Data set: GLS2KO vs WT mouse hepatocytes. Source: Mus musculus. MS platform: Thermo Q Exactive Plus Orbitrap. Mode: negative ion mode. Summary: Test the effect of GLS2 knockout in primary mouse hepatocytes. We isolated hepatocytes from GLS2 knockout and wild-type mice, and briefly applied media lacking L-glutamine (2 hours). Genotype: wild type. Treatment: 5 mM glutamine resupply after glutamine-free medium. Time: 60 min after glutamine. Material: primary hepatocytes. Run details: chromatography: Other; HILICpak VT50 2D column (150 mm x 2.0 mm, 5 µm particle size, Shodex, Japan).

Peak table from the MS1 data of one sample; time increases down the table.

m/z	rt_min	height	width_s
113.1091	7.45	1.5e5	3
453.9266	7.46	1.7e5	50
521.9135	7.46	1.2e5	46
690.8830	7.46	5.1e4	43
787.8508	7.46	4.9e4	33
112.9461	7.49	5.0e4	5
91.0037	7.51	1.5e5	7
112.9690	7.52	5.7e4	6
113.0250	7.55	5.6e4	13
792.8647	7.57	2.3e5	45
860.8536	7.57	1.5e5	40
318.9524	7.57	9.1e4	50
758.8719	7.57	7.6e4	26
112.9685	7.57	6.7e4	4
753.8578	7.57	5.1e4	33
170.9443	7.60	1.3e5	19
182.9774	7.60	4.9e4	49
101.0245	7.61	1.1e5	25
102.0561	7.61	1.1e5	31
242.0647	7.61	1.1e5	25
928.8393	7.62	7.4e4	47
113.0025	7.62	7.1e4	11
657.8908	7.62	5.9e4	46
454.9275	7.62	5.1e4	46
725.8793	7.62	5.0e4	43
826.8580	7.62	4.9e4	40
170.0436	7.62	4.7e4	21
126.9252	7.62	4.4e4	15
126.7587	7.67	3.2e5	10
174.0772	7.67	2.5e5	23
101.0245	7.67	1.1e5	11
118.0510	7.67	6.1e4	31
113.5710	7.67	5.7e4	11
112.4046	7.67	5.5e4	7
310.0522	7.67	5.3e4	25
248.5587	7.67	5.2e4	8
249.3619	7.67	4.7e4	6
127.0511	7.68	2.9e5	6
112.8638	7.68	1.2e5	5
126.7599	7.70	7.3e4	4
112.9467	7.71	4.3e4	4
112.9680	7.76	4.6e4	4
69.0095	7.77	1.8e5	24
112.9687	7.80	5.2e4	4
127.0520	7.84	9.0e4	8
69.0094	7.90	1.6e5	8
112.8628	7.96	2.3e5	4
113.1092	7.98	6.1e4	10
126.7598	8.06	9.1e4	12
112.8637	8.06	7.6e4	12
126.9251	8.06	5.4e4	6
92.9280	8.08	2.6e5	4
94.9251	8.08	1.8e5	4
101.0244	8.08	1.5e5	25
187.0725	8.08	1.5e5	21
89.0245	8.08	1.3e5	85
296.8905	8.08	8.0e4	4
298.8875	8.08	5.5e4	4
500.8525	8.08	5.4e4	7
228.9030	8.08	5.3e4	4
113.0027	8.08	5.0e4	4
112.9690	8.08	4.5e4	7
91.0037	8.14	1.9e5	52
341.9226	8.14	1.7e5	66
83.0251	8.14	1.2e5	17
127.0519	8.16	1.5e5	8
112.8635	8.16	1.2e5	5
113.1090	8.16	1.1e5	4
126.8580	8.16	4.8e4	16
126.7588	8.20	3.3e5	11
127.0509	8.20	3.2e5	4
112.8628	8.20	2.3e5	14
127.6019	8.20	4.9e4	24
102.0561	8.21	1.4e5	11
127.0520	8.23	1.8e5	5
113.1091	8.23	1.2e5	3
126.9251	8.23	5.4e4	9
278.9711	8.26	4.6e4	82
534.8294	8.27	4.9e4	57
360.7151	8.29	2.0e5	189
126.8849	8.29	6.7e4	4
126.2134	8.29	4.8e4	6
142.9962	8.33	1.7e5	123
116.9345	8.33	1.0e5	61
101.0244	8.38	1.4e5	9
127.6020	8.38	4.8e4	17
362.7148	8.39	1.7e5	270
113.1082	8.40	1.9e5	5
398.8554	8.40	7.7e4	64
128.0353	8.42	1.8e5	6
262.8798	8.42	9.9e4	90
127.0514	8.42	6.6e4	4
466.8427	8.42	5.8e4	76
378.0401	8.42	5.1e4	38
126.7590	8.43	2.9e5	5
112.8629	8.43	1.4e5	6
330.8677	8.43	5.9e4	88
126.9516	8.52	5.4e4	26
127.0512	8.54	2.6e5	4
126.9252	8.54	5.1e4	6
126.9242	8.54	4.5e4	4
318.7377	8.56	6.9e4	49
126.8848	8.56	6.1e4	8
126.9522	8.58	4.4e4	8
127.6024	8.62	4.5e4	11
126.8855	8.62	4.5e4	4
127.0511	8.64	2.9e5	5
113.1082	8.64	9.1e4	4
126.8578	8.64	4.5e4	5
112.8629	8.65	8.6e4	7
126.9255	8.71	5.1e4	8
83.0251	8.73	1.3e5	13
126.8850	8.74	7.2e4	11
126.9246	8.76	6.5e4	4
92.9281	8.79	4.6e4	4
126.9257	8.80	6.8e4	3
196.0545	8.80	4.8e4	22
126.7597	8.83	1.3e5	7
92.0255	8.83	1.2e5	36
74.0248	8.83	6.5e4	44
126.8585	8.83	5.4e4	13
263.0384	8.84	1.5e5	21
126.7598	8.93	8.7e4	6
102.9569	8.96	1.7e5	23
83.0252	8.96	1.3e5	11
484.9994	8.96	9.1e4	38
552.9861	8.96	6.0e4	36
126.2138	8.96	5.5e4	5
127.6019	8.96	5.4e4	5
344.9458	8.96	4.9e4	22
113.1084	8.98	7.8e4	6
101.0244	9.02	2.0e5	49
116.9346	9.02	1.2e5	40
126.8578	9.02	5.3e4	3
127.0522	9.03	7.7e4	14
126.9247	9.06	6.7e4	8
126.8844	9.06	4.5e4	11
126.8850	9.11	6.6e4	11
126.9517	9.12	5.6e4	10
92.0254	9.17	1.3e5	19
126.8578	9.20	5.1e4	12
349.0246	9.23	2.8e5	42
417.0122	9.23	1.6e5	44
160.0616	9.23	6.4e4	40
147.0661	9.23	6.4e4	23
517.0753	9.23	6.0e4	19
126.8853	9.23	5.6e4	6
126.9261	9.23	4.6e4	6
83.0251	9.24	1.4e5	16
74.0247	9.24	5.7e4	7
127.6020	9.24	5.1e4	12
101.0244	9.26	1.5e5	4
126.9244	9.26	4.6e4	6
126.7593	9.27	2.3e5	8
104.0354	9.27	5.4e4	13
126.9517	9.27	5.3e4	11
126.9253	9.28	5.5e4	12
146.0589	9.36	5.9e4	26
203.0206	9.37	9.7e4	40
381.1009	9.39	1.3e5	19
92.0255	9.39	1.1e5	8
131.0461	9.39	1.0e5	19
449.0883	9.39	7.5e4	24
243.0598	9.39	6.9e4	28
126.8584	9.39	5.7e4	5
362.9440	9.39	5.5e4	30
109.0408	9.39	5.5e4	19
126.2134	9.39	5.4e4	10
100.9609	9.39	4.5e4	81
342.1287	9.39	4.4e4	17
72.9931	9.42	4.7e4	48
126.7599	9.45	1.4e5	6
74.0248	9.45	5.6e4	25
83.0251	9.46	1.9e5	35
104.0354	9.46	1.2e5	11
113.1083	9.46	1.0e5	4
112.8628	9.46	7.7e4	5
145.2402	9.46	7.7e4	7
144.8831	9.46	5.9e4	5
99.0496	9.46	5.4e4	6
75.0750	9.46	4.4e4	5
126.2138	9.52	5.5e4	12
126.9515	9.53	6.0e4	15
102.9569	9.55	9.5e4	9
126.8846	9.55	7.7e4	8
126.5564	9.56	4.5e4	9
127.6017	9.59	5.7e4	6
92.0255	9.61	1.3e5	14
126.9248	9.61	6.5e4	5
104.0354	9.68	1.3e5	22
102.9569	9.68	1.0e5	6
126.9252	9.68	8.8e4	10
126.8842	9.68	7.2e4	5
126.2134	9.68	6.9e4	11
112.8635	9.68	5.5e4	6
520.9104	9.68	4.7e4	23
330.8677	9.68	4.6e4	32
172.0228	9.68	4.6e4	36
127.0514	9.70	1.1e5	5
398.8555	9.71	6.5e4	77
126.7592	9.72	2.4e5	5
126.9242	9.72	4.9e4	3
126.8851	9.74	8.3e4	13
126.8579	9.74	7.9e4	4
253.0864	9.79	7.4e4	28
91.0037	9.80	2.1e5	128
76.0121	9.80	6.9e4	49
126.8585	9.82	6.5e4	5
76.0122	9.84	4.9e4	3
127.6021	9.86	7.7e4	23
126.2137	9.86	7.5e4	11
126.8577	9.86	5.7e4	11
69.0095	9.92	2.2e5	143
101.0244	9.92	2.1e5	45
228.9941	9.92	7.0e4	123
76.0121	9.92	6.6e4	27
72.9931	9.93	6.2e4	41
300.9217	9.93	5.9e4	29
184.8638	9.95	2.7e5	4
102.9569	9.95	2.2e5	5
186.8608	9.95	7.8e4	4
98.8486	9.95	6.9e4	4
104.9539	9.95	6.5e4	6
355.9386	9.95	5.3e4	4
112.8630	9.95	5.1e4	6
276.3290	9.95	4.7e4	6
299.9507	9.95	4.6e4	4
370.9130	9.95	4.5e4	4
162.8819	9.95	4.5e4	5
318.9324	9.96	5.7e4	24
92.0255	9.98	1.3e5	35
127.0516	9.99	1.2e5	5
126.2135	10.01	7.2e4	16
126.8583	10.01	7.1e4	5
126.8852	10.02	8.2e4	4
126.9251	10.03	8.7e4	6
126.9245	10.05	6.8e4	3
126.8578	10.06	6.6e4	8
126.8850	10.08	9.8e4	5
126.7599	10.09	2.7e5	4
113.1084	10.09	6.7e4	4
277.2698	10.09	5.6e4	4
99.0496	10.09	5.3e4	4
75.0751	10.09	4.5e4	4
126.9518	10.14	7.9e4	11
126.7593	10.17	1.7e5	5
127.0520	10.17	9.7e4	6
126.9252	10.18	8.9e4	11
126.8850	10.19	8.5e4	10
126.2137	10.19	6.4e4	14
126.8588	10.19	5.2e4	9
127.6018	10.21	8.1e4	22
126.8852	10.28	8.9e4	5
276.3288	10.30	5.6e4	3
98.8485	10.30	5.2e4	3
112.8629	10.30	4.7e4	5
378.0401	10.30	4.6e4	17
215.8378	10.36	2.4e5	577
126.5565	10.36	6.0e4	6
114.9363	10.37	3.2e5	434
101.0244	10.37	2.0e5	29
89.0245	10.37	1.4e5	79
116.9346	10.37	1.3e5	33
99.0496	10.37	5.1e4	4
74.0248	10.37	4.8e4	47
69.0095	10.39	2.1e5	6
83.0252	10.39	1.7e5	46
126.2138	10.39	8.1e4	10
154.0622	10.39	5.6e4	60
126.8584	10.46	7.4e4	13
126.2140	10.47	7.1e4	15
127.6024	10.49	7.0e4	5
126.9512	10.53	5.5e4	6
127.6014	10.53	4.6e4	5
126.7595	10.55	1.6e5	3
126.8846	10.55	7.3e4	6
126.9241	10.55	5.2e4	6
126.9249	10.56	7.7e4	7
363.9435	10.62	6.0e4	33
350.0240	10.62	5.9e4	40
91.0037	10.63	1.9e5	14
282.0361	10.63	1.9e5	41
92.0255	10.63	1.5e5	44
142.9962	10.63	1.4e5	9
69.0095	10.65	2.4e5	56
72.9931	10.65	7.8e4	32
126.0310	10.65	7.6e4	547
126.5565	10.65	6.7e4	5
98.8484	10.65	4.6e4	10
277.2696	10.65	4.5e4	5
276.3284	10.65	4.5e4	6
126.8843	10.68	9.7e4	4
126.9520	10.68	8.9e4	11
142.9962	10.69	1.4e5	84
89.0245	10.69	1.3e5	5
253.0864	10.69	5.4e4	28
100.9609	10.69	5.2e4	29
126.8845	10.71	8.7e4	10
126.7592	10.72	2.9e5	4
127.0518	10.72	2.4e5	5
126.9254	10.72	1.0e5	4
127.6022	10.72	8.3e4	6
126.2132	10.72	8.2e4	6
126.8858	10.74	8.1e4	5
126.8580	10.74	7.0e4	3
126.9511	10.74	4.4e4	5
89.0245	10.78	1.2e5	4
126.8851	10.80	9.4e4	4
126.9250	10.81	1.1e5	16
217.8360	10.84	1.1e5	478
126.2135	10.84	7.0e4	18
126.5564	10.84	6.2e4	10
220.8874	10.84	4.7e4	138
127.2545	10.84	4.4e4	5
116.9346	10.88	1.5e5	15
116.0718	10.88	4.5e4	103
83.0251	10.90	1.7e5	22
127.6016	10.90	4.7e4	13
91.0037	10.93	2.0e5	16
72.9931	10.93	8.2e4	25
98.8484	10.93	4.5e4	10
89.0245	10.94	1.1e5	16
103.0037	11.02	1.0e5	18
126.9248	11.04	8.2e4	3
126.8840	11.04	6.1e4	5
126.8850	11.06	8.2e4	12
126.2132	11.07	7.3e4	9
126.5564	11.07	5.4e4	8
126.9512	11.12	5.0e4	4
91.0037	11.15	2.2e5	10
187.1089	11.15	7.5e4	506
72.9931	11.16	8.3e4	5
127.0521	11.20	1.8e5	5
126.9258	11.20	8.3e4	7
98.8488	11.20	4.4e4	4
126.7598	11.23	1.7e5	6
126.9245	11.23	1.0e5	7
126.2131	11.23	6.9e4	4
195.0511	11.25	2.4e5	27
72.9931	11.25	9.2e4	22
98.8484	11.25	5.5e4	7
99.0496	11.25	5.1e4	14
126.9516	11.26	8.7e4	13
126.8851	11.28	1.2e5	8
100.9609	11.28	5.8e4	31
126.9257	11.29	7.5e4	12
89.0245	11.30	1.3e5	114
126.8579	11.30	7.3e4	6
127.6025	11.32	7.0e4	6
126.7597	11.33	3.2e5	6
126.7593	11.33	1.2e5	6
126.2131	11.35	5.4e4	11
127.6017	11.41	7.3e4	4
126.2140	11.41	7.0e4	5
127.2545	11.41	5.1e4	5
91.0037	11.45	1.6e5	17
126.8583	11.46	7.3e4	11
127.0524	11.46	4.7e4	4
126.9261	11.46	4.6e4	4
126.2138	11.49	5.5e4	4
91.0037	11.54	1.7e5	8
126.9249	11.54	9.6e4	4
126.8848	11.54	8.8e4	10
126.8576	11.54	5.5e4	4
126.9520	11.55	7.1e4	14
126.8860	11.55	5.4e4	4
126.7587	11.58	3.0e5	3
127.6017	11.59	7.1e4	7
126.2135	11.59	7.1e4	19
72.9932	11.61	8.9e4	7
126.9524	11.61	5.6e4	5
126.9252	11.62	9.5e4	10
126.8851	11.64	8.1e4	14
126.7587	11.65	3.3e5	5
126.9517	11.65	8.3e4	7
69.0095	11.67	2.3e5	117
74.0248	11.67	5.7e4	31
127.6025	11.68	7.1e4	16
98.8485	11.70	5.5e4	8
99.0497	11.70	5.4e4	9
101.0244	11.72	2.2e5	93
91.0037	11.72	2.0e5	16
72.9931	11.72	8.8e4	5
126.9257	11.75	7.3e4	6
126.8859	11.75	5.9e4	6
126.8847	11.78	1.1e5	5
127.0517	11.82	3.3e5	4
126.9267	11.82	6.4e4	6
126.8588	11.84	5.0e4	5
323.9830	11.86	8.2e4	32
242.0759	11.87	2.3e5	39
116.9346	11.87	1.4e5	56
126.7592	11.87	1.1e5	4
126.9515	11.90	7.2e4	10
83.0251	11.92	2.0e5	46
72.9931	11.92	1.1e5	9
91.0035	11.94	1.6e5	7
83.0251	11.99	1.8e5	8
126.8583	11.99	8.4e4	22
92.0255	12.00	1.3e5	100
